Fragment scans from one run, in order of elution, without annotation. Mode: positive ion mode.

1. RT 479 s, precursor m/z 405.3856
98.979   0.03
123.114   0.03
127.114   0.06
139.000   0.04
150.126   0.02
164.143   0.05
166.041   0.04
175.147   0.05
194.186   0.03
236.069   0.05
262.251   0.07
279.284   0.18
294.244   0.03
325.758   0.03
365.175   0.03
386.819   0.03
403.291   0.04
405.383   1.00

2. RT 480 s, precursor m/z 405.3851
109.103   0.07
166.096   0.05
168.162   0.07
184.043   0.09
194.184   0.06
195.126   0.07
206.189   0.07
208.208   0.09
236.907   0.06
262.253   0.13
263.253   0.10
279.278   0.24
293.248   0.10
305.262   0.10
334.351   0.11
389.309   0.05
405.385   1.00

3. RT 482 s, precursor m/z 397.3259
81.072   0.05
99.079   0.04
131.022   0.10
132.099   0.04
133.071   0.06
193.200   0.08
377.219   0.05
380.317   0.05
389.235   0.05
395.300   0.05
397.328   1.00

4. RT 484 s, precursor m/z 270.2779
83.086   0.08
200.083   0.08
250.212   0.06
252.266   0.06
270.282   1.00

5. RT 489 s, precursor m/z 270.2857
127.134   0.69
155.840   1.00
228.981   0.97
230.070   0.72
249.139   0.63
251.095   0.72

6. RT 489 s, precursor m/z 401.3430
79.053   0.04
81.074   0.06
95.090   0.05
97.101   0.05
129.009   0.04
132.103   0.06
149.135   0.05
175.112   0.05
184.076   0.05
184.125   0.04
271.221   0.04
341.283   0.04
344.271   0.04
365.318   0.04
399.278   0.04
399.311   0.11
399.363   0.07
401.340   1.00

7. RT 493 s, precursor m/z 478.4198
89.058   0.03
98.985   0.08
109.100   0.03
133.086   0.03
179.144   0.04
195.121   0.03
197.152   0.06
252.274   0.05
264.268   0.16
265.275   0.07
282.279   0.05
311.294   1.00
312.298   0.28
313.296   0.05
418.368   0.02
458.388   0.02
461.379   0.11
478.427   0.06

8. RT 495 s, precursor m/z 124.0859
97.078   0.03
124.086   1.00

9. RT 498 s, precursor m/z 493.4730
83.085   0.08
98.985   0.44
103.118   0.08
175.133   0.17
212.207   0.10
229.231   0.35
236.251   0.10
252.053   0.10
267.170   0.13
309.178   0.08
317.174   0.08
350.342   0.17
367.370   0.17
368.372   0.10
368.401   0.11
435.362   0.13
454.330   0.22
493.476   1.00

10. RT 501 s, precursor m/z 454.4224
84.091   0.09
95.086   0.08
98.980   0.08
109.101   0.09
125.130   0.07
155.109   0.08
171.126   0.07
187.031   0.07
188.042   0.10
236.238   0.09
264.171   0.07
264.270   1.00
265.275   0.24
282.280   0.13
406.404   0.07
436.414   0.60
437.419   0.14
452.522   0.09

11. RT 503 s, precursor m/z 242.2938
85.102   1.00
113.132   0.31

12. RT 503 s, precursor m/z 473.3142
98.984   0.10
176.064   0.10
191.180   0.11
193.123   0.10
249.064   0.45
306.133   0.17
361.193   0.94
362.192   0.13
381.349   0.09
391.784   0.11
404.315   0.09
417.256   0.99
418.263   0.19
435.356   0.12
454.402   0.09
471.339   0.29
471.795   0.12
473.314   1.00

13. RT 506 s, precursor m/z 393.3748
81.069   0.08
109.101   0.62
110.105   0.04
113.127   0.07
117.088   0.07
149.023   1.00
150.027   0.10
167.032   0.14
184.077   0.08
199.201   0.04
236.203   0.05
253.252   0.05
267.265   0.04
279.163   0.07
347.272   0.05
355.259   0.06
391.298   0.06

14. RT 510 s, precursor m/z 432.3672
98.983   1.00
111.112   0.04
116.997   0.08
151.080   0.03
153.137   0.03
163.081   0.03
189.089   0.05
191.110   0.05
193.077   0.04
197.017   0.03
197.130   0.03
213.008   0.04
265.161   0.03
267.173   0.05
277.298   0.04
301.100   0.03
306.189   0.03
430.290   0.04

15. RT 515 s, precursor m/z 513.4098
98.985   0.03
117.091   0.06
118.094   0.03
148.055   0.03
159.966   0.03
192.902   0.04
206.099   0.03
215.006   0.03
238.253   0.03
256.272   0.03
309.151   0.02
321.289   0.03
340.286   0.02
371.191   0.05
483.349   0.02
493.276   0.03
509.264   0.03
513.412   1.00

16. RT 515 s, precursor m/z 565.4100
87.042   0.10
95.085   0.06
162.137   0.05
175.130   0.10
201.098   0.08
250.252   0.09
254.248   0.05
281.298   0.07
282.278   0.16
285.172   0.06
310.265   0.11
310.309   0.29
311.298   0.13
312.284   0.07
335.912   0.06
539.842   0.06
563.383   0.07
565.407   1.00

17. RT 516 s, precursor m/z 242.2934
85.102   1.00
119.080   0.51
144.084   0.40

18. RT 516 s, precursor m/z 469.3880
98.984   0.03
151.970   0.02
203.026   0.02
239.136   0.02
252.271   0.02
341.142   0.02
399.312   0.02
415.256   0.02
428.236   0.02
454.223   0.03
454.327   0.02
466.435   0.03
466.497   0.15
466.526   0.12
467.373   0.02
467.501   0.08
467.564   0.03
469.387   1.00

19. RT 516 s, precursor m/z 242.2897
85.100   1.00
93.069   0.46
114.132   0.24
154.119   0.34
161.086   0.26
205.063   0.28
213.055   0.29
226.080   0.21

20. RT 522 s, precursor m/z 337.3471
95.084   0.25
97.099   0.19
111.077   0.09
111.115   0.13
114.091   0.10
123.118   0.14
125.131   0.17
135.111   0.10
138.131   0.12
151.145   0.10
157.889   0.12
183.174   0.12
240.233   0.12
296.168   0.13
303.295   0.16
320.329   0.10
335.223   0.16
337.344   1.00

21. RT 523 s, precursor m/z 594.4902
81.031   0.09
87.042   0.07
133.103   0.07
275.197   0.15
277.221   0.13
293.211   1.00
294.228   0.14
309.327   0.09
310.314   0.34
311.227   0.07
311.313   0.10
327.341   0.07
339.282   0.07
339.326   0.46
340.332   0.07
577.458   0.13
591.476   0.08
592.553   0.07

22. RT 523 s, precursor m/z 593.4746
166.124   0.05
177.048   0.04
242.001   0.04
257.185   0.04
293.212   1.00
294.216   0.15
295.221   0.06
310.311   0.31
311.226   0.16
311.314   0.09
312.226   0.06
327.338   0.12
339.319   0.11
340.323   0.04
450.361   0.04
590.393   0.08
590.595   0.04
591.408   0.04

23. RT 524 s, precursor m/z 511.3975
117.095   0.04
148.071   0.04
173.115   0.04
176.961   0.04
260.833   0.06
265.259   0.05
270.287   0.04
293.225   0.04
299.299   0.04
312.804   0.04
313.303   0.04
467.190   0.04
508.331   0.03
508.407   0.03
508.579   0.24
509.430   0.03
509.595   0.08
511.401   1.00

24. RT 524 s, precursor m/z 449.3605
98.983   0.09
149.126   0.05
159.111   0.05
165.054   0.04
168.078   0.05
181.047   0.20
187.039   0.08
209.185   0.04
211.154   0.05
219.105   0.04
267.175   0.05
281.155   0.04
347.173   0.04
359.242   0.05
393.342   0.04
420.216   0.05
447.271   0.07
449.365   1.00

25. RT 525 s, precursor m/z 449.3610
83.085   0.06
98.979   0.08
167.107   0.07
181.050   0.21
182.053   0.04
183.051   0.05
183.175   0.05
188.102   0.06
255.242   0.06
258.246   0.07
311.295   0.05
329.186   0.06
429.098   0.05
441.132   0.07
447.166   0.05
447.287   0.09
447.357   0.06
449.358   1.00

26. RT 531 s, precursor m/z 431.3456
98.983   1.00
119.087   0.28
151.077   0.36
165.050   0.31
167.070   0.46
178.999   0.44
189.040   0.18
196.983   0.19
206.102   0.23
207.104   0.48
213.005   0.25
228.998   0.17
249.163   0.18
271.144   0.19
277.186   0.18
403.359   0.27
429.288   0.34
429.312   0.30

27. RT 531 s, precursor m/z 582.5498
98.984   0.05
252.274   0.05
264.232   0.04
264.269   1.00
265.276   0.19
280.267   0.06
282.275   0.05
301.218   0.05
317.316   0.04
359.203   0.05
381.236   0.04
429.376   0.06
561.472   0.04
564.449   0.05
564.533   0.40
565.523   0.13
565.560   0.08
579.519   0.04

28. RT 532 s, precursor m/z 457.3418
85.101   0.06
93.070   0.07
109.101   0.06
150.029   0.05
188.026   0.04
353.157   0.06
391.298   0.05
415.207   0.05
424.348   0.04
434.219   0.04
454.331   0.09
455.298   0.08
455.340   0.16
457.337   1.00

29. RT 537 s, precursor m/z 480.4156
97.099   0.06
98.983   1.00
152.004   0.07
169.200   0.09
191.058   0.07
222.190   0.06
227.044   0.07
236.118   0.09
261.131   0.10
267.172   0.24
309.113   0.07
309.148   0.06
325.230   0.08
361.978   0.06
385.177   0.06
421.342   0.07
439.328   0.10
466.380   0.07

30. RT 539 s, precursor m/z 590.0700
98.985   0.18
115.067   0.11
117.088   0.15
158.114   0.12
186.124   0.14
241.010   0.12
285.010   0.10
306.247   0.11
309.334   0.12
310.308   0.30
322.988   0.10
377.147   0.14
546.166   0.11
587.390   0.18
587.557   0.13
588.421   0.11
588.545   0.24
590.065   1.00

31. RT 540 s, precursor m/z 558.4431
83.061   0.03
123.093   0.07
124.087   1.00
125.086   0.12
126.070   0.06
135.121   0.05
137.043   0.03
151.145   0.04
157.123   0.03
167.071   0.03
215.133   0.03
245.229   0.03
279.231   0.14
331.212   0.03
337.059   0.04
371.093   0.03
459.484   0.03
525.940   0.03

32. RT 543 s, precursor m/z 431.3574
95.076   0.02
98.984   1.00
116.995   0.06
137.058   0.04
151.075   0.05
158.072   0.03
165.091   0.02
167.070   0.13
179.069   0.03
179.112   0.02
193.090   0.03
203.107   0.02
267.174   0.02
429.274   0.03
429.319   0.03
429.375   0.02
431.351   0.22

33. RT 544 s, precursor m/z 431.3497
83.085   0.04
97.099   0.02
98.984   1.00
116.994   0.07
151.081   0.05
165.096   0.04
167.069   0.13
179.072   0.05
191.104   0.02
207.103   0.04
267.167   0.06
429.321   0.04
431.352   0.36

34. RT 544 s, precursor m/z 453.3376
86.098   0.04
98.984   0.38
101.039   0.06
108.087   0.05
116.992   0.04
132.106   0.10
183.049   0.04
187.035   0.63
214.183   0.04
256.299   0.04
267.165   0.05
283.264   0.04
303.822   0.04
305.727   0.04
369.220   0.04
436.358   0.04
451.325   0.05
453.333   1.00

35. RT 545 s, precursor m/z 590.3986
99.084   0.09
154.121   0.09
160.093   0.08
175.136   0.12
186.073   0.09
186.126   0.08
233.178   0.09
235.185   0.09
267.172   0.07
282.281   0.08
310.310   0.20
349.269   0.10
509.879   0.07
587.548   0.10
587.591   0.10
588.344   0.08
588.533   0.08
590.403   1.00

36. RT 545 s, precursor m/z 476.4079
89.064   0.03
98.984   1.00
109.100   0.03
116.994   0.04
139.079   0.03
151.072   0.03
167.076   0.02
181.093   0.03
187.128   0.02
267.176   0.13
396.712   0.02
408.684   0.03
431.354   0.09
432.356   0.09
435.357   0.18
436.362   0.04
473.318   0.03
474.353   0.03

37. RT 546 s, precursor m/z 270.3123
83.086   0.04
85.101   0.04
148.087   0.05
175.092   0.05
228.145   0.06
230.124   0.04
241.108   0.04
243.125   0.10
251.168   0.06
270.316   1.00

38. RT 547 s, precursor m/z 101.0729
82.027   0.05
101.072   1.00

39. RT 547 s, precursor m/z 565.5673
281.270   0.07
281.306   0.10
282.281   0.59
283.274   0.07
283.294   0.06
298.280   0.07
299.307   0.19
300.312   0.11
309.325   0.10
310.310   1.00
311.310   0.25
327.335   0.13
562.325   0.08
562.586   0.30
563.330   0.11
563.380   0.14
563.593   0.14
565.571   0.85

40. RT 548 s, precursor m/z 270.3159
85.103   0.07
184.889   0.05
200.113   0.06
212.107   0.05
212.242   0.08
225.113   0.05
228.128   0.05
230.144   0.05
235.795   0.05
270.318   1.00

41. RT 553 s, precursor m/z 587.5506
117.091   0.10
138.058   0.02
145.104   0.03
175.135   0.15
186.085   0.03
186.130   0.02
190.904   0.03
204.151   0.03
206.144   0.03
233.172   0.03
254.048   0.03
407.268   0.03
444.368   0.02
558.012   0.02
574.406   0.02
584.581   0.03
585.616   0.02
587.548   1.00

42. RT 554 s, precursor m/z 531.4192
98.072   0.09
101.070   1.00
126.065   0.08
163.147   0.08
192.911   0.08
203.105   0.09
262.254   0.12
300.258   0.13
332.693   0.13
360.241   0.12
380.159   0.08
415.245   0.08
431.351   0.10
431.432   0.09
470.159   0.07
528.339   0.11
529.380   0.08
529.545   0.08

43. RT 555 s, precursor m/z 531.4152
99.080   0.05
101.070   1.00
102.071   0.07
124.086   0.05
167.071   0.05
175.132   0.05
180.899   0.05
198.911   0.10
212.133   0.05
238.252   0.09
239.260   0.09
248.258   0.08
431.346   0.06
455.043   0.05
471.378   0.06
528.508   0.09
529.377   0.07
529.523   0.05

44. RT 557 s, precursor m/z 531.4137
101.071   1.00
102.074   0.04
127.980   0.06
135.118   0.06
137.048   0.05
137.132   0.04
217.122   0.05
220.208   0.05
238.258   0.07
262.257   0.05
264.042   0.04
280.261   0.04
369.343   0.04
494.036   0.05
510.497   0.08
529.378   0.04
529.417   0.09
529.502   0.10

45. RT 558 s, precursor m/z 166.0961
80.947   0.04
84.044   0.04
84.085   0.04
111.080   0.04
123.091   0.03
123.103   0.04
124.086   1.00
142.970   0.03
148.088   0.06
150.042   0.04
150.062   0.04
151.011   0.04
166.098   0.92

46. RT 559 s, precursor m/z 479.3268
98.985   1.00
116.990   0.06
151.078   0.07
151.158   0.04
165.054   0.07
167.071   0.17
191.070   0.04
207.102   0.05
208.172   0.05
245.160   0.05
267.172   0.17
283.263   0.05
431.351   0.24
432.360   0.20
435.362   0.13
436.367   0.09
459.474   0.04
479.325   0.45

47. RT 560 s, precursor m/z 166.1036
79.887   0.02
81.051   0.03
121.072   0.03
123.067   0.05
123.088   0.09
124.088   1.00
125.081   0.16
137.104   0.02
137.123   0.03
147.085   0.03
148.088   0.09
149.081   0.07

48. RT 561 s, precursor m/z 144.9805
85.037   0.06
102.080   0.06
104.045   0.14
121.966   1.00
128.044   0.04
131.961   0.25
144.982   0.11

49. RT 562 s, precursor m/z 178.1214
91.054   0.08
119.047   0.19
126.068   0.07
135.029   0.06
138.092   0.10
153.075   0.13
178.122   1.00

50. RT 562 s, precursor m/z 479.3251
98.984   1.00
124.936   0.17
152.009   0.09
165.052   0.09
168.075   0.09
169.192   0.08
193.100   0.10
217.124   0.07
267.172   0.29
268.185   0.09
311.147   0.10
321.022   0.09
357.218   0.09
407.171   0.06
431.355   0.46
432.354   0.14
435.358   0.33
479.327   0.74

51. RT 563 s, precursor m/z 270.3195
85.100   0.57
100.970   0.47
131.050   0.45
213.111   0.37
215.137   0.47
228.125   0.69
230.140   1.00
230.244   0.45

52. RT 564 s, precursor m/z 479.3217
89.058   0.05
98.984   1.00
100.988   0.05
116.992   0.04
124.938   0.10
129.093   0.06
157.103   0.04
157.133   0.04
165.056   0.10
214.083   0.05
267.177   0.10
312.151   0.05
330.187   0.05
431.356   0.17
432.353   0.11
477.297   0.06
477.393   0.05
479.323   0.70

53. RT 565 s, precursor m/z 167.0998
84.042   0.12
123.054   0.04
123.085   0.05
124.087   1.00
125.083   0.14
125.958   0.03
126.052   0.05
126.068   0.05
139.079   0.08
167.100   0.29

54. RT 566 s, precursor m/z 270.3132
85.099   0.03
147.011   0.03
148.088   0.02
150.094   0.02
156.015   0.02
203.095   0.02
270.315   1.00

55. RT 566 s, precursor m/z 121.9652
103.954   0.25
121.964   1.00

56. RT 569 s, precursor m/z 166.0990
84.043   0.05
107.060   0.02
121.064   0.02
123.077   0.02
124.059   0.03
124.087   0.58
125.072   0.07
148.083   0.08
149.089   0.05
150.078   0.04
166.097   1.00

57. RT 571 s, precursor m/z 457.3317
107.088   0.25
137.056   0.16
144.076   0.19
152.944   0.17
168.066   0.15
171.126   0.19
173.123   0.22
211.058   0.21
255.059   0.26
271.160   0.23
380.365   0.18
392.329   0.20
437.353   0.16
454.244   0.16
454.341   0.33
455.275   0.21
455.341   1.00
455.718   0.16

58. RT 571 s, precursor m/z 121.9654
103.953   0.56
121.968   1.00

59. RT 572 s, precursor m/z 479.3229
98.984   0.59
126.935   0.05
165.096   0.05
205.108   0.04
206.116   0.04
213.144   0.04
227.203   0.04
267.171   0.05
268.176   0.06
311.295   0.04
312.147   0.04
359.227   0.04
368.345   0.04
431.356   0.17
432.346   0.10
476.285   0.04
477.330   0.04
479.324   1.00

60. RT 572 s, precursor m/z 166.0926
106.904   0.03
107.050   0.04
122.080   0.05
124.087   1.00
125.075   0.10
136.105   0.03
147.089   0.03
148.085   0.08
149.072   0.05
149.107   0.05

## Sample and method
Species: Homo sapiens
MS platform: maXis
Study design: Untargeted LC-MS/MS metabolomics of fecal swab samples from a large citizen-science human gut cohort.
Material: feces
Extract: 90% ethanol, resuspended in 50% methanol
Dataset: AmericanGut3K dataset
